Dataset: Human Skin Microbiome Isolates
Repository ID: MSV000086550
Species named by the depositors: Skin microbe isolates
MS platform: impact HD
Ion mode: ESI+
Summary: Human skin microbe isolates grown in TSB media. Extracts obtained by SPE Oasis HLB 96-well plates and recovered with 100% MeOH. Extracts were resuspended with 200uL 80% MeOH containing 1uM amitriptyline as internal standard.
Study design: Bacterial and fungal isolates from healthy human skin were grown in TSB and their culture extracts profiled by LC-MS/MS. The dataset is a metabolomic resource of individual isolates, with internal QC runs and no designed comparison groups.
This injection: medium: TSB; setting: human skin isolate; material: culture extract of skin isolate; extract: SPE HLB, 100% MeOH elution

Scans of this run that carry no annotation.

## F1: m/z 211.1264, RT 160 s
1) 70.0322/100
2) 72.0116/18
3) 98.0313/35
4) 114.0649/55
5) 138.1031/82
6) 153.0423/18
7) 154.0509/100
8) 166.1008/18
9) 183.1288/21
10) 211.1261/67

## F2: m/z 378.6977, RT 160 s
1) 70.0325/20
2) 84.0501/32
3) 110.0436/90
4) 120.0544/18
5) 129.0773/74
6) 166.0392/36
7) 234.1094/19
8) 235.1044/16
9) 251.1348/37
10) 263.1250/100

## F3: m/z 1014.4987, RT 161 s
1) 155.0586/6
2) 245.0803/6
3) 613.2639/9
4) 646.3290/15
5) 658.2885/9
6) 726.3551/9
7) 882.4443/9
8) 950.4976/12
9) 951.4988/9
10) 1014.4993/100

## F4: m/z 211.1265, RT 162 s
1) 70.0321/100
2) 72.0119/23
3) 98.0308/20
4) 114.0641/54
5) 138.1032/82
6) 153.0428/14
7) 154.0513/70
8) 166.1008/13
9) 183.1302/24
10) 211.1272/60

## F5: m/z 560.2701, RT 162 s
1) 70.0322/10
2) 120.0546/17
3) 141.0788/28
4) 169.0764/42
5) 217.1162/7
6) 245.0983/100
7) 246.1022/13
8) 316.1548/6
9) 392.1747/8
10) 560.2697/7

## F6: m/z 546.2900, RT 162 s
1) 70.0324/12
2) 116.0438/10
3) 136.0513/13
4) 143.0945/13
5) 233.1125/100
6) 234.1160/16
7) 261.1091/48
8) 262.1133/8
9) 279.1221/17
10) 376.1784/14

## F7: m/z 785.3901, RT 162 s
1) 201.0870/35
2) 229.0845/59
3) 240.1197/19
4) 342.1736/25
5) 369.1692/20
6) 417.2104/75
7) 597.2689/37
8) 710.3538/38
9) 711.3603/20
10) 785.3880/100

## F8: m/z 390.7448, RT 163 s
1) 70.0319/28
2) 84.0499/34
3) 129.0776/30
4) 130.0246/23
5) 147.0536/68
6) 181.1140/27
7) 183.1299/27
8) 244.1137/100
9) 323.2347/24
10) 341.2444/30

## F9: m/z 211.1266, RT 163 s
1) 70.0322/100
2) 72.0124/19
3) 86.0653/13
4) 98.0313/72
5) 114.0648/56
6) 138.1034/94
7) 153.0434/18
8) 154.0514/68
9) 183.1293/32
10) 211.1264/81

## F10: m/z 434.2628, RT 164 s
1) 70.0319/16
2) 129.0769/28
3) 130.0246/12
4) 147.0532/44
5) 216.1172/17
6) 227.0858/13
7) 244.1137/100
8) 297.1816/13
9) 315.1915/15
10) 428.2791/13

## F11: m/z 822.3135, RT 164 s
1) 70.0333/9
2) 127.0611/13
3) 155.0589/15
4) 171.0546/16
5) 189.0683/9
6) 268.1151/10
7) 286.1241/8
8) 469.1218/12
9) 820.3181/10
10) 822.3121/100

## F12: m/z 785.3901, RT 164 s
1) 70.0327/52
2) 127.0616/68
3) 129.0778/55
4) 155.0587/100
5) 171.0554/89
6) 189.0672/87
7) 229.0851/59
8) 286.1300/53
9) 417.2113/87
10) 785.3827/100
